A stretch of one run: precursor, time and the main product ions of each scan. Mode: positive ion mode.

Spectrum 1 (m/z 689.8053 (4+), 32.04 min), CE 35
1999.647  32
1997.635  33
1988.225  29
1984.860  100
1978.190  37
1971.913  47
1960.917  45
1943.365  62
1941.028  38
1918.774  41
1911.821  51
1890.359  89
915.846  35
915.154  89
906.649  39
871.151  28
797.211  47
758.952  24
716.446  46
630.589  39
465.495  44
464.880  80

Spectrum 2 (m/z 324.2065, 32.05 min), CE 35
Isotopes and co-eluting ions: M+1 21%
268.133  100
212.147  2

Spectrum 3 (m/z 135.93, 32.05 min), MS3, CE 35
107.970  100

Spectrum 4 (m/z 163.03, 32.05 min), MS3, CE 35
145.000  100
96.853  15
60.642  5

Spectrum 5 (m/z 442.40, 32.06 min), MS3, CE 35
425.355  15
424.419  75
414.432  12
406.896  23
398.219  9
396.480  5
380.417  10
369.258  47
359.355  14
351.522  5
343.332  100
341.364  9
338.312  6
335.932  5
325.264  13
307.128  11
284.436  5
282.331  6
255.669  4
238.322  9
230.228  8
195.024  5

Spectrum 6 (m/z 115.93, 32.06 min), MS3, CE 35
70.042  100

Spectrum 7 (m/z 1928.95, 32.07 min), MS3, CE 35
1926.065  38
1924.848  38
1920.760  16
1919.897  22
1917.466  25
1914.653  16
1914.002  15
1912.128  78
1911.171  18
1909.709  100
1906.254  21
1898.389  17
1874.081  43
1860.592  15
1859.442  34
1855.608  17
1850.296  71
1831.319  20
1827.020  21
1821.706  19
1810.874  41
1801.200  39

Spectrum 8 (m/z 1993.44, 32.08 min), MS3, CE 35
1988.468  10
1985.340  41
1983.892  9
1982.692  100
1981.395  17
1980.273  10
1978.433  9
1974.510  37
1971.609  14
1968.641  27
1967.053  11
1966.221  12
1949.225  12
1947.699  21
1940.156  46
1937.320  33
1913.046  27
1912.401  44
1908.470  14
1906.663  12
1893.226  62
1882.526  9

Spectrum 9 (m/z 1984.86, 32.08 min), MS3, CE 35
1982.385  56
1981.596  41
1980.602  49
1979.928  16
1977.712  10
1976.536  18
1972.788  12
1970.297  46
1968.217  12
1961.672  11
1960.067  12
1956.297  13
1954.886  42
1952.776  64
1947.483  12
1946.383  10
1933.913  51
1914.693  10
1908.304  29
1887.116  14
1880.970  100
1871.916  33

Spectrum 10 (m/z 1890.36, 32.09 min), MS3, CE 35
1885.353  17
1884.528  13
1882.298  21
1880.988  61
1873.626  100
1865.971  17
1857.567  6
1848.825  8
1842.419  20
1821.162  6
1816.290  7
1812.195  10
1783.122  17
1781.980  6
1761.896  7
1743.556  5
1730.709  11
1724.311  5
1696.319  7
1693.373  5
1685.048  11
1652.694  7

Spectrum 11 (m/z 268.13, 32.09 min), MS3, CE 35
252.188  6
212.043  100
184.063  4

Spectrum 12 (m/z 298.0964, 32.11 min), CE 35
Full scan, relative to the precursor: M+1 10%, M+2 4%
163.001  8
144.983  2
135.937  100

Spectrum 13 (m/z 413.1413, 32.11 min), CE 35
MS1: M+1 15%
281.129  100
268.104  3

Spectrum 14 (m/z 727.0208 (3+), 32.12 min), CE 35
1998.528  20
1996.793  32
1995.263  100
1994.144  33
1993.269  16
1990.106  80
1987.100  32
1981.930  44
1968.564  49
1951.972  16
1947.223  21
1934.788  17
1920.534  24
1002.333  69
966.669  22
810.255  92
746.572  15
715.042  31
697.599  93
691.685  25
668.759  35
645.093  18

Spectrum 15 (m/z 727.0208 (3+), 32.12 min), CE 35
1999.680  47
1998.304  36
1997.364  77
1995.656  77
1994.537  36
1993.667  22
1992.832  100
1982.904  17
1980.673  18
1978.232  31
1973.585  19
1964.016  17
1957.028  32
1933.495  21
1931.551  23
1915.325  22
1002.235  26
966.665  20
810.133  47
697.442  33
691.571  16
668.653  20

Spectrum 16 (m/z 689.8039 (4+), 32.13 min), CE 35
1998.512  21
1997.577  100
1996.568  20
1995.537  9
1993.388  11
1990.233  14
1986.903  16
1980.842  18
1976.440  11
1973.635  84
1970.339  13
1969.112  10
1965.901  16
1962.998  36
1961.126  27
1930.627  15
1906.211  22
1905.070  18
1903.990  12
1835.642  13
915.156  18
464.904  14

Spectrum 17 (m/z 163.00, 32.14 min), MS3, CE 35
144.969  100
97.040  36

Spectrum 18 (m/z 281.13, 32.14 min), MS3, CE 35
162.105  100
136.040  29
119.980  19

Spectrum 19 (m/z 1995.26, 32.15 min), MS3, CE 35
1992.666  8
1989.185  6
1986.126  17
1984.927  4
1983.011  10
1981.270  100
1976.277  4
1974.644  4
1973.560  7
1972.363  11
1971.388  7
1969.218  6
1961.108  9
1951.985  7
1939.569  9
1936.514  12
1934.890  16
1929.634  9
1907.938  8
1866.487  4
1863.071  4
1849.146  7

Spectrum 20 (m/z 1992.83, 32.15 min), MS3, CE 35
1990.526  18
1987.651  20
1985.510  59
1984.437  61
1983.724  12
1979.478  69
1977.869  27
1976.947  24
1976.022  42
1973.131  21
1969.261  31
1963.077  40
1960.580  9
1958.923  15
1955.824  46
1954.943  11
1946.914  100
1944.943  19
1931.933  16
1923.640  19
1922.657  19
1911.859  12

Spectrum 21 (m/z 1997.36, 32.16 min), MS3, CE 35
1991.905  7
1983.871  8
1982.192  8
1980.276  17
1979.117  22
1970.635  100
1968.619  7
1966.158  43
1963.585  29
1962.801  26
1958.874  6
1950.201  8
1949.037  7
1943.768  7
1942.147  27
1935.207  9
1931.033  47
1920.491  21
1896.781  10
1875.510  26
1864.710  16
1852.272  42

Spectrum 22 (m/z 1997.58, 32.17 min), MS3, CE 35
1995.688  16
1991.653  29
1990.478  49
1985.777  54
1982.269  36
1978.308  21
1977.206  38
1975.909  19
1974.732  44
1972.158  18
1963.604  75
1960.057  29
1958.624  50
1957.406  100
1956.639  44
1948.389  70
1933.601  35
1932.678  22
1927.888  47
1903.902  37
1857.346  16
1818.937  18

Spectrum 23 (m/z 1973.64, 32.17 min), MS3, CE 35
1970.353  11
1969.657  9
1968.320  23
1964.302  100
1962.189  8
1961.094  8
1956.504  13
1955.726  7
1953.404  8
1949.053  6
1947.527  8
1946.467  16
1942.977  10
1939.343  7
1936.571  11
1930.948  19
1928.561  5
1924.614  12
1919.872  9
1894.514  10
1886.316  7
1876.721  9

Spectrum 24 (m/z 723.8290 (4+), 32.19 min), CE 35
1997.646  8
1994.058  6
1989.974  4
1987.852  8
1986.974  6
1933.737  5
1910.398  5
1898.349  4
1882.218  4
1027.356  8
983.835  5
978.356  5
922.913  7
922.272  9
889.952  5
884.200  5
711.240  4
701.014  3
699.713  100
695.354  36
690.772  10
680.508  4

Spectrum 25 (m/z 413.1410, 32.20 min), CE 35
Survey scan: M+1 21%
281.091  100
268.239  3

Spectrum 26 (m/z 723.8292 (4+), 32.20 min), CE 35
1999.818  20
1999.091  14
1994.782  19
1993.771  82
1992.239  9
1988.779  13
1980.160  22
1977.739  59
1977.123  16
1971.061  11
1965.906  40
1934.758  14
1933.235  17
1922.090  13
1917.452  22
1856.972  10
1027.361  13
978.353  13
922.344  10
700.375  15
699.708  100
695.514  27

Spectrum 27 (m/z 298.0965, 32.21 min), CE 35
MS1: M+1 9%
289.814  3
280.091  2
279.290  2
162.939  11
145.035  3
135.956  100

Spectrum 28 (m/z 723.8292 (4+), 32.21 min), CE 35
1995.943  5
1993.300  13
1987.322  29
1985.851  8
1982.721  5
1981.437  11
1964.428  6
1963.536  7
1941.474  7
1940.007  16
1937.906  13
1027.383  9
983.836  5
978.330  9
923.046  6
922.438  13
916.458  5
889.859  13
883.532  5
699.679  100
695.204  38
690.823  10

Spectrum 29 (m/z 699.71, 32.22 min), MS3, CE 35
691.519  13
690.901  100
686.733  58
685.759  42
683.493  19
680.278  58
673.838  22
652.713  12
618.549  66
615.573  26
544.870  16
542.192  11
529.394  16
519.857  12
518.888  33
508.307  20
473.885  12
441.024  16
420.914  36
408.415  19
387.294  11
243.185  13

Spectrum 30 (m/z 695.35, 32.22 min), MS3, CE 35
675.986  26
671.928  100
618.721  33
610.075  11
598.330  55
553.255  11
516.344  20
457.414  7
372.064  8
282.034  16

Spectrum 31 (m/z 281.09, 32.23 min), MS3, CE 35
162.019  100
135.950  16
119.983  17

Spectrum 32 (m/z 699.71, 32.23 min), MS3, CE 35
691.140  24
690.493  24
686.570  100
685.575  15
682.074  13
680.708  21
674.985  21
667.646  12
667.025  9
618.768  58
615.772  16
607.904  8
605.988  10
598.183  8
588.094  20
562.066  16
543.062  8
455.258  14
421.070  9
412.914  9
406.857  7
371.185  11

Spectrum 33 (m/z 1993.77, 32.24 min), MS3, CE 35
1990.934  12
1990.070  13
1989.023  100
1985.808  17
1984.694  24
1979.929  19
1978.705  15
1977.003  7
1973.719  8
1972.410  18
1964.409  8
1963.445  25
1959.467  10
1957.196  8
1954.623  28
1953.744  8
1945.703  12
1935.585  13
1919.080  7
1899.292  14
1898.659  7
1840.597  9

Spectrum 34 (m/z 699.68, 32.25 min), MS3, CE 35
688.006  57
685.522  84
683.350  99
680.568  37
679.830  36
675.530  50
674.388  54
653.449  35
619.159  54
617.995  66
611.524  48
604.732  21
598.007  30
553.857  20
543.018  43
481.191  37
420.907  100
406.970  22
391.927  31
371.949  63
371.309  43
370.218  29

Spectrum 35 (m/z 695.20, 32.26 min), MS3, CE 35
686.364  100
682.364  19
680.346  5
675.234  27
672.780  20
658.960  5
652.659  11
651.459  10
641.213  21
633.141  15
618.411  8
615.883  13
578.356  6
576.648  11
562.124  9
553.485  12
545.055  10
519.339  8
490.572  9
456.370  15
411.845  37
237.018  5

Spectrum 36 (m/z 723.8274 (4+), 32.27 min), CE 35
1998.979  7
1996.351  10
1994.380  9
1984.851  9
1979.774  4
1977.240  5
1975.474  4
1969.367  36
1960.689  10
1926.596  6
1917.860  5
1889.531  6
1027.947  5
1027.049  7
978.307  7
922.992  5
922.355  10
889.808  5
699.796  100
699.184  5
695.551  26
690.966  6

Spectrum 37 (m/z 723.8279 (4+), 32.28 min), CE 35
1995.216  6
1989.095  10
1987.754  6
1985.942  62
1984.586  77
1981.598  8
1980.099  8
1975.132  9
1973.982  6
1969.458  20
1960.135  7
1954.745  9
1936.324  19
1921.968  11
1910.111  10
1863.247  11
1836.668  7
1027.312  6
922.518  12
889.976  9
699.770  100
695.434  17

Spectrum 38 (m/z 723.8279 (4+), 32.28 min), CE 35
1996.044  8
1988.475  3
1980.650  8
1964.166  4
1957.846  5
1955.621  3
1953.236  5
1951.934  7
1936.021  8
1928.829  6
1915.715  3
1913.396  4
1027.345  11
978.327  8
922.542  11
889.933  7
883.968  4
741.483  3
699.690  100
695.415  18
691.092  8
420.746  4

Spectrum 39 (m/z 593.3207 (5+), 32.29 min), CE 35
1999.046  25
1997.311  32
1996.328  18
1988.691  44
1980.006  67
1978.763  19
1976.117  80
1969.033  12
1966.757  14
1961.336  20
1956.204  100
1949.241  13
1948.242  48
1926.529  14
1901.836  29
1843.803  18
1814.099  13
809.010  12
692.513  31
691.866  68
687.395  28
571.872  13

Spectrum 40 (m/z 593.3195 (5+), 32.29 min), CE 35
1997.359  20
1994.738  17
1985.987  24
1984.726  36
1970.421  26
1957.718  9
1954.552  10
1953.891  77
1934.257  7
1932.652  8
1916.354  14
1907.670  9
1858.005  8
866.194  7
865.513  10
766.099  7
692.097  100
687.484  41
683.035  12
617.685  13
577.622  13
412.171  9

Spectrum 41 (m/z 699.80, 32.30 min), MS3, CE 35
690.938  100
686.531  97
685.278  43
680.772  89
675.268  30
665.955  35
663.246  30
661.559  31
618.958  25
618.181  36
616.184  69
607.861  37
606.179  26
598.388  32
580.297  29
575.973  41
553.726  52
507.935  30
499.146  53
490.513  23
455.349  35
420.945  36

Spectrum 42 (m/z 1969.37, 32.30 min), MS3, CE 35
1967.534  29
1966.763  32
1965.617  13
1959.898  56
1958.511  54
1952.907  14
1946.773  43
1945.844  17
1939.582  14
1937.660  16
1931.349  100
1929.810  27
1919.486  26
1913.970  79
1910.845  11
1904.021  17
1902.394  15
1899.973  28
1833.518  10
1830.837  20
1737.927  24
1699.421  18

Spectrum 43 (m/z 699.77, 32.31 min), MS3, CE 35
690.619  56
686.476  83
683.905  18
681.397  11
680.258  48
671.827  12
618.589  100
615.990  35
612.928  12
607.439  34
576.012  15
551.564  15
534.334  13
524.504  12
520.184  11
508.462  11
473.590  12
464.441  13
456.359  20
420.885  47
389.281  12
371.287  46

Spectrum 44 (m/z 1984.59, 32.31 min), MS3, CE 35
1982.430  27
1980.823  29
1978.659  9
1974.948  46
1968.386  21
1962.258  18
1959.195  8
1957.169  100
1952.010  13
1951.261  37
1950.480  15
1940.763  8
1932.303  9
1930.392  11
1913.204  33
1909.701  21
1890.102  12
1883.144  24
1879.016  31
1875.830  9
1845.110  12
1836.373  10

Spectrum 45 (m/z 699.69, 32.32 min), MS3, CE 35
692.461  19
690.957  21
688.114  28
686.743  53
686.076  100
680.468  9
676.222  11
667.039  9
663.330  27
619.294  27
618.043  34
607.415  20
604.481  34
587.534  15
553.646  10
482.918  49
464.253  11
439.473  14
420.809  38
378.915  10
371.338  27
363.016  41

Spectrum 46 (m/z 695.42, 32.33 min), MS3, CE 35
662.896  24
612.331  71
551.468  32
481.522  27
464.838  34
413.026  59
412.207  21
407.073  100
404.341  14

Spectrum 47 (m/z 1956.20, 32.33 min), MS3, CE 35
1953.347  12
1950.599  4
1949.224  5
1943.617  9
1940.532  8
1938.548  5
1937.199  7
1931.911  39
1928.862  30
1927.650  3
1925.472  4
1919.559  100
1915.802  19
1914.468  35
1888.109  4
1881.454  4
1878.120  5
1870.838  4
1862.340  11
1842.707  29
1820.556  3
1819.563  4

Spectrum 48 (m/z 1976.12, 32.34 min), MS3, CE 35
1970.478  32
1968.815  14
1965.569  54
1962.030  20
1958.188  12
1957.380  10
1956.183  12
1955.273  12
1954.150  92
1949.053  16
1936.233  7
1926.367  100
1922.679  8
1920.594  8
1915.656  7
1890.006  8
1889.104  22
1881.475  9
1862.105  11
1860.434  9
1821.463  17
1753.088  12

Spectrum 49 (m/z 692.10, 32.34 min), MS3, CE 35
686.203  42
682.824  47
679.446  40
674.570  75
672.265  46
666.726  32
664.980  79
663.563  26
657.374  84
655.980  78
651.855  63
650.461  32
637.198  48
627.435  35
624.913  20
617.465  100
599.719  31
553.563  25
341.150  23
340.379  31
243.097  40
225.179  24

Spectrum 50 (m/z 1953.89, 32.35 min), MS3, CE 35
1952.079  24
1947.969  31
1944.833  25
1940.318  39
1937.122  21
1932.442  74
1922.212  15
1916.913  61
1899.567  33
1898.125  68
1896.346  36
1894.583  23
1887.963  100
1884.499  82
1862.895  35
1861.064  16
1835.533  34
1831.774  16
1830.016  26
1820.643  15
1784.172  18
1668.575  38

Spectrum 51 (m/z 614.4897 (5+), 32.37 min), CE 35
1999.927  26
1997.872  45
1988.428  19
1959.007  16
1884.732  15
915.560  24
914.933  18
906.596  18
708.231  28
704.062  15
699.746  17
676.225  100
672.170  33
647.650  37
643.297  21
606.704  35
604.320  18
583.503  16
567.007  22
563.328  16
551.501  32
414.467  61

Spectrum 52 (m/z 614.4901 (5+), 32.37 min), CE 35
1995.415  45
1991.952  38
1984.172  98
1982.688  26
1967.665  36
1963.034  42
1941.621  64
1931.799  100
1927.841  36
1919.088  53
1917.924  28
915.313  32
703.961  33
676.327  86
671.992  26
647.681  58
643.381  33
606.642  38
604.163  27
566.875  46
563.341  26
414.552  85

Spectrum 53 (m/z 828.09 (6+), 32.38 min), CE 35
1995.073  32
1993.717  32
1990.705  56
1988.719  100
1985.649  31
1983.763  74
1980.702  46
1973.696  31
1968.999  40
1937.458  32
1925.322  31
1912.901  33
972.720  30
946.894  44
936.716  32
935.827  47
817.494  30
810.776  62
807.844  32
774.794  34
773.960  95
769.491  40

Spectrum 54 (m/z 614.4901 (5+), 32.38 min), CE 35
1998.447  34
1988.283  17
1985.828  27
1983.473  100
1973.325  42
1960.128  32
1936.245  24
1929.242  20
1923.210  18
1906.547  23
1864.313  17
915.642  25
708.177  30
699.477  25
676.237  72
671.871  26
647.719  42
643.240  20
604.427  38
578.747  21
566.862  27
414.300  41

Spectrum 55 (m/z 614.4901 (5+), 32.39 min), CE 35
1999.638  47
1989.533  23
1986.674  35
1985.230  38
1983.844  23
1981.605  35
1978.064  74
1971.258  27
1964.094  60
1922.471  32
1871.568  23
915.315  31
676.325  100
672.085  42
647.648  42
643.154  27
604.556  37
583.547  35
578.942  24
567.052  36
551.431  41
414.461  82

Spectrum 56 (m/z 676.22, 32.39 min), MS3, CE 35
673.150  12
667.823  100
663.186  88
641.344  66
621.239  41
612.031  36
571.283  71
549.050  64
533.610  19
483.214  10
466.542  7
461.330  13
459.505  9

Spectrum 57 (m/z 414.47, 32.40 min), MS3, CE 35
408.469  100
402.641  37
371.720  15
331.479  48
330.860  6
314.036  12
313.212  4
311.527  16
270.929  6
268.107  8
230.195  6
226.185  7
185.116  5
147.211  6
130.079  7

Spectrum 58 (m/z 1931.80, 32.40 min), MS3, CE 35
1928.854  37
1922.934  17
1920.377  61
1918.984  19
1917.775  15
1911.133  41
1909.533  20
1908.033  15
1905.760  25
1897.438  12
1891.164  14
1888.651  32
1875.872  13
1870.132  14
1868.436  11
1864.955  28
1846.972  16
1841.908  27
1817.421  13
1814.220  28
1795.479  100
1783.519  14

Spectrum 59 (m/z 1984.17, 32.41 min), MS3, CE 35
1980.478  72
1979.357  79
1978.278  89
1973.914  14
1971.591  18
1967.048  23
1964.000  29
1957.628  19
1952.582  28
1949.295  21
1943.969  22
1942.997  56
1941.013  19
1937.236  24
1931.277  21
1915.295  20
1912.744  100
1909.250  24
1906.405  14
1884.909  28
1882.180  34
1870.587  21

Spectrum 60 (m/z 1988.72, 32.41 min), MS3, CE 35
1986.030  4
1982.931  5
1980.587  100
1977.537  3
1976.573  4
1975.514  2
1973.697  3
1971.495  10
1958.390  11
1948.705  4
1941.839  3
1938.175  17
1925.842  5
1916.905  3
1909.926  2
1899.881  2
1886.607  6
1882.308  4
1852.375  5

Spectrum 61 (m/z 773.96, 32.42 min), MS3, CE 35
713.159  100
699.543  61
668.245  6
655.951  26
523.396  30
387.832  44

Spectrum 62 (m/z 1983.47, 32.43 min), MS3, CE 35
1979.245  23
1972.597  8
1971.666  100
1970.917  25
1964.739  15
1962.627  26
1961.308  4
1959.598  13
1955.315  5
1949.937  4
1944.470  19
1943.864  5
1937.292  11
1932.189  7
1922.378  7
1921.098  8
1917.420  7
1906.257  15
1905.578  11
1889.349  11
1866.623  8
1852.845  6

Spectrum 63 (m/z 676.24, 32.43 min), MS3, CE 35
668.560  16
667.305  100
662.895  9
650.981  5
643.340  20
638.673  63
637.690  15
633.990  3
629.885  24
621.584  35
620.835  78
612.633  24
611.904  7
602.993  5
591.447  2
583.019  25
470.426  10
459.367  12
433.486  3
429.369  2
386.174  9
244.916  12

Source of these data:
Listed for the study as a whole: food metagenome, blank sample
MS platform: LTQ-FT (Thermo Fisher Scientific)
Sample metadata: organism: food metagenome; food: Liquid milk
Study: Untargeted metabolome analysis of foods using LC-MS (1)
